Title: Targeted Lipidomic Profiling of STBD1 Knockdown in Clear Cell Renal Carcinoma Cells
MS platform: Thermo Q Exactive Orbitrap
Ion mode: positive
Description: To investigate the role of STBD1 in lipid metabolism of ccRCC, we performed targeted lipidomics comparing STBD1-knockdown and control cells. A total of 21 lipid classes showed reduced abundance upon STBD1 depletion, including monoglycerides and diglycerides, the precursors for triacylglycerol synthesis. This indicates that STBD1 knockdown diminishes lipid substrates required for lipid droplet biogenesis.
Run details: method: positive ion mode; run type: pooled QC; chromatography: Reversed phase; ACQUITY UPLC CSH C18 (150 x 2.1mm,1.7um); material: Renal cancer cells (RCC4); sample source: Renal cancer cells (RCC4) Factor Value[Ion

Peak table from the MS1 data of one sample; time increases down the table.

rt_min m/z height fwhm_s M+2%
12.40 355.0694 2.8e5 6 -
12.40 819.2133 2.7e5 6 -
12.40 670.6106 1.9e5 14 -
12.40 208.5561 1.8e5 8 -
12.40 830.2591 1.2e5 6 -
12.40 829.2728 1.2e5 6 -
12.40 208.1819 9.5e4 8 -
12.40 424.8971 8.0e4 8 -
12.40 612.1823 7.8e4 9 -
12.40 439.3812 5.8e4 13 -
12.40 372.3472 5.7e4 14 -
12.43 634.6137 5.5e5 6 -
12.43 616.6027 4.2e5 8 -
12.43 817.2137 3.1e5 8 -
12.43 439.2135 3.1e5 38 -
12.43 648.6287 2.7e5 14 -
12.43 718.6316 2.2e5 8 -
12.43 226.9513 1.9e5 39 -
12.43 815.2151 1.8e5 6 -
12.43 678.6407 1.3e5 5 -
12.43 635.6810 1.2e5 5 -
12.43 216.9226 1.2e5 14 -
12.43 207.8083 8.9e4 6 -
12.43 777.8127 8.7e4 11 -
12.43 269.2474 6.9e4 16 -
12.43 527.4346 6.7e4 9 -
12.43 600.4691 6.6e4 11 -
12.43 389.4092 5.9e4 13 -
12.43 255.1954 5.9e4 97 -
12.43 227.1278 5.8e4 23 -
12.43 318.3001 5.8e4 13 -
12.43 249.1847 4.8e4 13 -
12.43 299.2217 4.6e4 36 -
12.45 846.6780 7.5e5 10 -
12.45 824.6991 1.8e5 5 -
12.45 779.5098 1.4e5 6 -
12.45 278.8930 6.8e4 11 -
12.48 630.5803 2.5e5 7 -
12.48 695.5600 1.5e5 10 -
12.48 1294.3661 1.2e5 5 -
12.48 590.5882 8.7e4 7 -
12.48 651.5328 7.9e4 7 -
12.48 766.6561 5.1e4 8 -
12.48 239.2248 5.0e4 8 -
12.48 420.8850 4.9e4 16 -
12.51 669.5437 1.7e5 5 -
12.51 771.6112 1.1e5 16 -
12.51 814.6329 9.0e4 20 -
12.51 618.6186 8.8e4 7 -
12.51 826.6678 3.9e4 15 -
12.54 798.6825 6.6e5 7 16
12.54 852.6898 3.3e5 8 18
12.54 780.6716 2.9e5 7 15
12.54 830.7096 2.1e5 7 -
12.54 1022.7490 1.5e5 7 24
12.54 1001.7702 1.1e5 7 -
12.54 802.5703 9.7e4 12 -
12.54 668.6552 7.5e4 7 -
12.54 732.5890 5.4e4 16 -
12.54 636.6288 4.7e4 7 -
12.56 679.5859 7.8e5 7 -
12.56 758.6064 5.7e5 15 -
12.56 780.5885 1.5e5 16 -
12.56 682.6124 1.1e5 8 -
12.56 639.5918 6.6e4 7 -
12.56 660.5909 6.2e4 7 -
12.59 721.5733 1.9e5 7 -
12.59 824.6486 8.1e4 15 -
12.59 804.6742 7.1e4 20 -
12.59 473.2652 5.0e4 42 -
12.59 810.5994 4.2e4 21 -
12.59 797.6269 4.1e4 16 -
12.59 799.6409 4.0e4 10 -
12.59 737.5475 3.9e4 8 -
12.59 796.6206 3.7e4 26 -
12.62 956.7405 6.9e5 8 24
12.62 632.6345 5.4e5 7 10
12.62 656.5958 2.8e5 7 -
12.62 1064.7207 2.8e5 8 -
12.62 650.6451 2.8e5 8 -
12.62 1054.6915 1.9e5 7 43
12.62 508.5458 1.7e5 8 -
12.62 893.6337 8.9e4 13 -
12.62 1058.7019 6.3e4 7 -
12.62 918.6951 4.4e4 34 -
12.64 577.5173 6.3e5 7 -
12.64 603.5329 4.4e5 11 -
12.64 663.7128 2.6e5 7 -
12.64 1174.0557 1.6e5 5 -
12.64 437.1939 1.0e5 58 -
12.64 616.6035 9.2e4 8 -
12.64 705.6010 8.6e4 7 -
12.67 802.6686 5.3e5 18 -
12.67 619.6115 3.4e5 6 -
12.67 720.7343 3.1e5 6 -
12.67 776.6528 2.6e5 26 18
12.67 755.5032 1.4e5 6 -
12.67 828.6846 1.2e5 19 -
12.67 1200.0723 1.2e5 10 29
12.67 706.7185 1.2e5 6 -
12.67 888.6778 8.0e4 15 -
12.67 900.6699 5.9e4 11 -
12.67 283.1903 5.6e4 42 -
12.67 878.7010 5.5e4 16 -
12.67 460.2696 5.3e4 15 -
12.67 302.3053 5.0e4 42 -
12.67 731.5790 4.3e4 18 -
12.67 377.3262 4.3e4 19 -
12.67 770.6048 3.6e4 23 -
12.70 614.5725 8.3e5 6 -
12.70 874.6539 6.3e5 10 18
12.70 313.2735 4.9e5 8 -
12.70 760.6213 4.8e5 10 10
12.70 341.3050 4.2e5 8 -
12.70 1138.8198 4.0e5 8 -
12.70 677.4861 3.4e5 6 32
12.70 679.5628 2.3e5 8 -
12.70 288.9219 2.2e5 24 -
12.70 1160.8014 2.1e5 8 28
12.70 749.4852 1.6e5 8 -
12.70 681.4991 1.5e5 8 -
12.70 653.5480 1.2e5 6 -
12.70 652.6603 1.1e5 6 -
12.70 300.1445 9.9e4 13 -
12.70 436.4448 9.3e4 14 -
12.70 754.6559 9.1e4 11 -
12.70 739.4833 8.9e4 6 -
12.70 704.5054 8.6e4 8 -
12.70 621.6655 8.5e4 8 -
12.70 817.4726 7.3e4 8 -
12.70 734.6058 6.8e4 8 -
12.70 228.1958 6.4e4 15 -
12.70 710.5150 6.2e4 6 -
12.70 535.9420 6.1e4 10 -
12.70 228.1049 5.9e4 11 -
12.70 754.6176 5.5e4 20 -
12.70 732.7465 5.5e4 28 -
12.70 563.5400 5.4e4 6 -
12.70 618.5270 5.2e4 6 -
12.70 239.1488 4.5e4 41 -
12.70 687.2023 4.5e4 16 -
12.70 732.5532 4.3e4 13 -
12.70 246.2426 4.2e4 19 -
12.70 272.9697 4.1e4 31 -
12.70 746.5690 3.8e4 28 -
12.70 803.7023 3.8e4 8 -
12.70 720.5903 3.8e4 21 -
12.70 758.5718 3.7e4 20 -
12.70 946.7259 3.6e4 31 -
12.70 213.1121 3.6e4 20 -
12.73 640.5879 2.5e5 10 15
12.73 841.7165 1.9e5 10 15
12.73 896.6368 1.7e5 11 24
12.73 782.6036 1.1e5 11 -
12.73 784.6224 1.1e5 16 -
12.73 703.6267 9.3e4 8 -
12.73 663.5359 8.2e4 6 -
12.73 605.5524 7.7e4 8 -
12.73 367.3205 7.2e4 5 -
12.73 646.6102 7.0e4 8 -
12.73 362.9263 5.8e4 23 -
12.73 430.9141 5.8e4 23 -
12.73 689.6443 5.6e4 13 -
12.73 747.6103 4.9e4 15 -
12.73 745.4732 4.3e4 8 -
12.73 392.2877 4.2e4 11 -
12.73 665.4607 4.2e4 16 -
12.75 1242.0825 3.1e5 8 43
12.75 721.5960 2.9e5 10 -
12.75 339.2895 9.9e4 13 -
12.75 629.5483 9.1e4 13 -
12.75 666.6043 8.7e4 10 -
12.75 918.6190 6.6e4 15 -
12.75 352.8976 4.6e4 23 -
12.75 576.4186 4.1e4 24 -
12.78 671.5592 7.0e5 8 12
12.78 679.5877 9.7e4 5 -
12.78 850.6691 5.9e4 11 -
12.78 683.5598 4.8e4 6 -
12.78 871.8822 4.5e4 27 -
12.78 703.5020 4.4e4 8 -
12.80 661.5175 4.4e5 8 -
12.80 838.6863 4.1e5 11 9
12.80 658.6118 2.1e5 7 -
12.80 636.6300 1.6e5 8 -
12.80 1268.0990 1.6e5 6 -
12.80 905.6708 1.2e5 13 -
12.80 713.5311 1.1e5 8 -
12.80 818.6641 9.6e4 18 -
12.80 895.6420 7.7e4 8 -
12.80 687.5358 7.2e4 8 -
12.80 973.6583 5.2e4 10 -
12.83 870.6958 7.4e5 24 17
12.83 848.6942 2.3e5 8 -
12.83 892.6775 1.3e5 16 -
12.83 866.6621 8.4e4 24 -
12.83 826.7143 8.0e4 7 -
12.83 920.7103 6.9e4 23 25
12.83 686.4396 4.0e4 11 -
12.86 844.6806 4.3e5 26 -
